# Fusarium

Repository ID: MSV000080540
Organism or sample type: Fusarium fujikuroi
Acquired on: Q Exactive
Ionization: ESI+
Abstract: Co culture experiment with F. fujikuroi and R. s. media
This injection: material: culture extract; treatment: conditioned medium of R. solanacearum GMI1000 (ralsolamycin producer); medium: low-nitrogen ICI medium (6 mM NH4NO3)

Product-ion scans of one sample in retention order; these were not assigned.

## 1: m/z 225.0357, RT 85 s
DOMINANT (> 50 %): 104.993; 90.978
MAJOR (15–50 %): 116.993
MINOR (4–15 %): 135.003; 62.983

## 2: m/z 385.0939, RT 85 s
DOMINANT (> 50 %): 247.039; 205.029; 265.050; 229.029; 163.018
MAJOR (15–50 %): 145.008; 203.053; 187.019; 175.019; 259.039; 289.050; 157.008; 267.066; 307.060; 223.039
MINOR (4–15 %): 217.029; 241.028; 325.071; 356.998; 199.018; 235.039; 248.042

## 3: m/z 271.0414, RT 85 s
DOMINANT (> 50 %): 173.055
MAJOR (15–50 %): 221.076; 191.066
MINOR (4–15 %): 104.993; 174.059; 269.112; 222.079

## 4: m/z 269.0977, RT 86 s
DOMINANT (> 50 %): 173.055
MAJOR (15–50 %): 221.076; 191.066
MINOR (4–15 %): 136.062; 174.059

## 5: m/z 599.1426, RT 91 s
DOMINANT (> 50 %): 303.069; 319.064
MINOR (4–15 %): 304.072; 320.067; 305.085; 319.099; 321.081

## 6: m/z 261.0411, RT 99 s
DOMINANT (> 50 %): 105.038
MAJOR (15–50 %): 197.093; 261.040; 199.955
MINOR (4–15 %): 197.043; 137.955; 155.965; 202.969; 154.947; 156.963; 181.945; 200.953; 152.952; 106.041; 154.967; 184.940

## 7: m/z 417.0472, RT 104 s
DOMINANT (> 50 %): 157.011; 239.017
MAJOR (15–50 %): 257.027
MINOR (4–15 %): 317.030; 223.980; 185.965; 345.079; 337.971; 345.119; 139.000; 165.938; 240.020; 150.951; 167.954; 127.039; 79.022; 183.949; 231.966; 211.022; 250.968; 101.061; 193.012

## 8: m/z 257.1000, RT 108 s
DOMINANT (> 50 %): 196.957; 178.946
MAJOR (15–50 %): 257.099; 134.957; 152.967; 150.951; 161.071; 198.957; 154.967
MINOR (4–15 %): 184.097; 152.952; 168.962; 182.945; 212.954; 180.945; 197.959; 70.066; 195.960; 157.011; 179.948; 170.962; 100.113

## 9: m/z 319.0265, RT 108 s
DOMINANT (> 50 %): 241.012; 180.984
MAJOR (15–50 %): 162.974; 159.007; 317.084; 213.017
MINOR (4–15 %): 240.988; 301.054; 219.010; 198.995; 317.120; 195.007; 242.014; 159.076; 255.084; 259.022

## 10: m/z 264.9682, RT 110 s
DOMINANT (> 50 %): 204.966
MAJOR (15–50 %): 142.951; 105.038; 61.012; 186.940; 144.947
MINOR (4–15 %): 205.966; 176.970; 188.937; 206.963; 206.948; 203.969; 145.050; 123.048; 73.066; 203.079; 119.053

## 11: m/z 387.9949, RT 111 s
DOMINANT (> 50 %): 209.965
MAJOR (15–50 %): 227.975; 79.022
MINOR (4–15 %): 157.011; 210.967; 191.954; 221.016; 152.989; 189.076; 134.979; 211.961; 333.119; 195.000; 179.954; 203.005; 127.039; 265.005; 239.016; 101.060; 89.024; 185.964; 70.066

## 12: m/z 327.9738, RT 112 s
DOMINANT (> 50 %): 150.951; 168.962
MAJOR (15–50 %): 250.990
MINOR (4–15 %): 232.979; 250.967; 206.978; 287.074; 207.000; 148.956; 268.977; 129.055; 152.989; 134.979; 149.955

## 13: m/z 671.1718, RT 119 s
DOMINANT (> 50 %): 277.023; 349.081
MAJOR (15–50 %): 465.092; 101.061; 251.081; 263.045; 259.013; 205.039
MINOR (4–15 %): 278.026; 335.101; 298.110; 429.070; 295.034; 237.101; 281.057; 179.024; 86.097; 293.151; 333.101; 117.055; 652.225; 427.419

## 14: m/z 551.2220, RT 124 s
DOMINANT (> 50 %): 257.090
MAJOR (15–50 %): 317.121; 258.093
MINOR (4–15 %): 259.061; 318.124; 195.063

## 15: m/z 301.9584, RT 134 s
DOMINANT (> 50 %): 253.141; 151.073
MAJOR (15–50 %): 223.944; 62.020; 254.144
MINOR (4–15 %): 161.943; 179.954; 211.108; 169.061; 165.089; 151.959; 261.123; 152.076; 199.956; 86.097; 241.954

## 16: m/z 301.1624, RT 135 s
DOMINANT (> 50 %): 253.141; 151.073
MINOR (4–15 %): 223.944; 254.143; 62.020; 211.108; 165.089; 152.078

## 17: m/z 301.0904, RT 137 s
DOMINANT (> 50 %): 253.141; 151.073
MINOR (4–15 %): 254.144; 265.141; 181.084; 301.089; 223.944; 165.089; 261.123; 163.073; 211.108

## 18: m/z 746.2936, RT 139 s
DOMINANT (> 50 %): 687.255; 746.292
MAJOR (15–50 %): 688.258
MINOR (4–15 %): 669.242; 413.052

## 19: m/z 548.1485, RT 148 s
DOMINANT (> 50 %): 316.072
MAJOR (15–50 %): 150.951; 227.139; 250.967; 317.076
MINOR (4–15 %): 299.069; 168.962; 165.938; 326.093; 268.978; 143.070; 233.965; 177.975; 298.059; 371.124; 223.009; 183.949; 502.186; 323.025; 399.085; 408.134; 206.978

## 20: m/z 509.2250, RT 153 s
DOMINANT (> 50 %): 198.077; 152.071
MAJOR (15–50 %): 60.046; 285.109; 197.129; 239.103; 181.050
MINOR (4–15 %): 86.097; 225.123; 445.208; 286.112; 199.080; 312.156; 267.098; 221.093; 204.066; 227.139; 70.066

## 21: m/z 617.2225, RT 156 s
DOMINANT (> 50 %): 233.033; 251.044
MAJOR (15–50 %): 275.044; 329.090; 231.054; 215.023; 287.081; 349.080; 347.102; 331.070; 293.054; 213.044; 373.079
MINOR (4–15 %): 391.091; 311.079; 289.060; 205.039; 234.036; 285.101; 209.034; 267.091; 355.042

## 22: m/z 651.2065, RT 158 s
DOMINANT (> 50 %): 233.033; 275.044; 251.044; 329.091
MAJOR (15–50 %): 337.091; 287.080; 231.054; 349.081; 215.023; 317.082; 359.093; 293.056; 413.138; 213.044; 347.101; 331.069; 373.079; 335.091; 391.091; 261.124; 189.044
MINOR (4–15 %): 289.060

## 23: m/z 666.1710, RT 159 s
DOMINANT (> 50 %): 262.086; 272.071
MAJOR (15–50 %): 429.111; 334.070; 316.061; 298.051; 228.044; 333.053
MINOR (4–15 %): 261.123; 288.066; 431.090; 263.089; 247.049; 258.055; 244.076; 194.024; 217.988; 395.071; 283.063; 317.061; 348.040; 337.090

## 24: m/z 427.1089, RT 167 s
DOMINANT (> 50 %): 115.076
MINOR (4–15 %): 425.141; 213.024; 73.066; 116.079

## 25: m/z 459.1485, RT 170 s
DOMINANT (> 50 %): 241.068
MINOR (4–15 %): 223.058; 242.071; 241.104; 284.007; 261.056; 239.089; 239.054

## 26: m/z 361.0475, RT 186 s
DOMINANT (> 50 %): 333.053
MAJOR (15–50 %): 334.056
MINOR (4–15 %): 359.131; 315.042; 335.055; 317.056; 247.062

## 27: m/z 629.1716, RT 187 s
DOMINANT (> 50 %): 359.072; 369.057
MAJOR (15–50 %): 360.075; 601.176; 370.062
MINOR (4–15 %): 387.068; 341.047; 358.075; 261.124; 337.089; 602.174; 583.164; 280.096

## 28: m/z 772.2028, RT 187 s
DOMINANT (> 50 %): 333.054; 361.048
MAJOR (15–50 %): 334.056
MINOR (4–15 %): 366.050; 362.052; 348.041; 359.073; 315.044; 261.123

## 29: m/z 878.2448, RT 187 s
DOMINANT (> 50 %): 467.090; 333.053
MAJOR (15–50 %): 468.093
MINOR (4–15 %): 334.055; 359.027; 315.042

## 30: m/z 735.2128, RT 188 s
DOMINANT (> 50 %): 359.072
MAJOR (15–50 %): 493.109; 475.100; 360.074
MINOR (4–15 %): 601.175; 358.075; 494.112; 476.098; 361.068

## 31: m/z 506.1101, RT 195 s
DOMINANT (> 50 %): 218.995; 237.006; 234.018
MAJOR (15–50 %): 216.008; 191.972; 150.969
MINOR (4–15 %): 241.094; 132.959; 221.033; 200.985; 219.999; 203.023; 504.180; 205.016; 278.009; 209.983; 217.987; 448.176; 259.998; 101.061; 238.009; 235.998

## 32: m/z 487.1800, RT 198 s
DOMINANT (> 50 %): 255.084
MAJOR (15–50 %): 275.044
MINOR (4–15 %): 256.087; 237.073; 289.060; 254.100; 253.069; 241.095; 257.098; 183.027

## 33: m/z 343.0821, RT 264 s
DOMINANT (> 50 %): 259.060
MAJOR (15–50 %): 260.063
MINOR (4–15 %): 343.081; 86.097; 181.134; 301.071; 325.070; 303.050; 217.050; 101.060; 285.039

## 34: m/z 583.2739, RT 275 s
DOMINANT (> 50 %): 293.136
MAJOR (15–50 %): 294.139
MINOR (4–15 %): 313.126

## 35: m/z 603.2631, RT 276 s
DOMINANT (> 50 %): 313.126
MINOR (4–15 %): 314.130; 241.068; 311.110; 213.074

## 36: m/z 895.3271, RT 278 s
DOMINANT (> 50 %): 467.215; 354.071
MAJOR (15–50 %): 468.218; 355.074

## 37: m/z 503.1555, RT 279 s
DOMINANT (> 50 %): 217.050
MAJOR (15–50 %): 343.081
MINOR (4–15 %): 218.053; 301.071; 151.039; 107.050

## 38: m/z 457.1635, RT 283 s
DOMINANT (> 50 %): 209.118
MAJOR (15–50 %): 135.081; 265.141
MINOR (4–15 %): 210.121; 191.107; 395.161; 336.124; 253.141; 151.073; 163.074; 173.096; 289.085; 86.097

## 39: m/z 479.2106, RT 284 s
DOMINANT (> 50 %): 209.118; 135.081
MINOR (4–15 %): 479.209; 191.107; 210.121; 173.096; 75.027; 103.022; 136.084; 161.096

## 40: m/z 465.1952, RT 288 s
DOMINANT (> 50 %): 209.118; 135.081
MAJOR (15–50 %): 191.107
MINOR (4–15 %): 210.121; 173.096; 136.084; 161.096; 61.012

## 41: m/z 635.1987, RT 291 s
DOMINANT (> 50 %): 259.009; 135.081; 231.014; 209.117
MAJOR (15–50 %): 260.013
MINOR (4–15 %): 191.107; 277.021; 173.096; 311.110; 136.084

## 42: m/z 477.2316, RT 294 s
DOMINANT (> 50 %): 209.118; 135.081
MAJOR (15–50 %): 477.231; 101.043
MINOR (4–15 %): 191.107; 210.121; 173.096; 143.071; 217.050; 121.065

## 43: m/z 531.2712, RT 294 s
DOMINANT (> 50 %): 70.066
MAJOR (15–50 %): 531.271; 209.118
MINOR (4–15 %): 115.076; 434.217; 71.070; 173.096; 155.081

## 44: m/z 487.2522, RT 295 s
DOMINANT (> 50 %): 255.120
MAJOR (15–50 %): 155.068
MINOR (4–15 %): 256.124

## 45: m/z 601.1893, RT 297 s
DOMINANT (> 50 %): 369.058
MAJOR (15–50 %): 311.110; 370.062; 217.050
MINOR (4–15 %): 301.072; 259.060; 313.125; 312.115; 313.163

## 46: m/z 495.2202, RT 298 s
DOMINANT (> 50 %): 263.089
MAJOR (15–50 %): 255.120; 264.093
MINOR (4–15 %): 207.101; 135.081; 209.117; 165.090

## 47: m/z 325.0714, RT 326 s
DOMINANT (> 50 %): 281.081
MAJOR (15–50 %): 325.071; 282.084; 67.019; 259.060
MINOR (4–15 %): 307.060; 299.165

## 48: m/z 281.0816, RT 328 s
DOMINANT (> 50 %): 281.080; 115.076
MAJOR (15–50 %): 121.065; 127.040; 169.048; 135.081; 209.094; 153.018
MINOR (4–15 %): 86.097; 73.066; 179.034; 101.060; 191.070; 163.076; 85.029; 111.045; 83.050; 107.050; 116.079; 181.099; 211.061; 151.039

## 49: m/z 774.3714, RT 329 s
DOMINANT (> 50 %): 315.159; 287.164
MAJOR (15–50 %): 269.154; 361.165; 316.163; 288.168
MINOR (4–15 %): 379.174; 225.164; 270.158; 333.170

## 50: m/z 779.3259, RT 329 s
DOMINANT (> 50 %): 401.157
MAJOR (15–50 %): 402.161
MINOR (4–15 %): 383.147

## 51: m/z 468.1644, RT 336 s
DOMINANT (> 50 %): 209.118
MAJOR (15–50 %): 135.081; 468.161; 337.252
MINOR (4–15 %): 412.285; 210.121; 283.155; 319.242; 338.256; 76.040; 413.288; 173.096; 227.143; 320.246; 158.082

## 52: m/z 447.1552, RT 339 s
DOMINANT (> 50 %): 279.075
MAJOR (15–50 %): 261.065; 303.075; 219.054
MINOR (4–15 %): 107.050; 412.285; 337.253; 428.170; 280.079; 297.085; 237.065; 321.086; 243.053; 308.128; 189.080; 70.066; 368.147; 319.242; 253.122; 354.133; 209.133; 262.068

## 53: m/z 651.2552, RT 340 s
DOMINANT (> 50 %): 279.075; 303.075
MAJOR (15–50 %): 447.154; 261.065; 321.086
MINOR (4–15 %): 304.079; 297.086; 429.143; 280.078; 315.076; 448.157; 219.054; 243.053; 387.133; 405.142; 135.081

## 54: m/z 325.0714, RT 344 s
DOMINANT (> 50 %): 325.071
MAJOR (15–50 %): 118.033; 101.060; 105.070; 297.075; 73.066; 125.060; 281.080; 207.102; 304.996; 121.065; 187.111; 161.096
MINOR (4–15 %): 109.065; 228.999; 230.994; 286.987; 189.092; 306.993; 115.076; 288.983; 306.000

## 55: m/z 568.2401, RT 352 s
DOMINANT (> 50 %): 209.118; 173.096
MAJOR (15–50 %): 135.081
MINOR (4–15 %): 210.121; 191.107; 174.100; 133.065; 365.124; 105.071; 383.133; 207.102; 136.084

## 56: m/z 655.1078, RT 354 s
DOMINANT (> 50 %): 353.063; 325.032
MAJOR (15–50 %): 354.066
MINOR (4–15 %): 326.036; 151.039; 173.096; 117.055; 105.001; 135.081

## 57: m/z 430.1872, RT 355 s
DOMINANT (> 50 %): 105.071; 367.151; 255.102; 211.112; 352.154; 151.039; 101.060; 227.106; 334.145; 121.065; 170.045; 115.076
MAJOR (15–50 %): 239.106; 261.148; 336.161; 86.097; 196.062; 396.141; 253.122; 100.113; 229.122; 370.163

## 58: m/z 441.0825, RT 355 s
DOMINANT (> 50 %): 353.066; 423.071
MAJOR (15–50 %): 377.065; 354.069; 405.060
MINOR (4–15 %): 424.074; 378.069; 105.070; 369.115; 359.221; 241.068; 341.212; 325.071; 387.217; 86.097; 121.065; 395.077; 115.076; 406.063

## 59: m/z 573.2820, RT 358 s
DOMINANT (> 50 %): 70.066
MAJOR (15–50 %): 573.281
MINOR (4–15 %): 117.055; 476.229; 173.096; 251.128

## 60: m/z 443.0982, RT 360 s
DOMINANT (> 50 %): 325.035
MAJOR (15–50 %): 353.029; 297.040; 313.035; 326.039; 397.092; 363.086; 327.049; 407.037; 337.034; 425.088
MINOR (4–15 %): 241.049; 381.097; 354.032; 339.049; 298.043; 314.038; 379.044; 310.047; 398.095; 311.054; 364.089
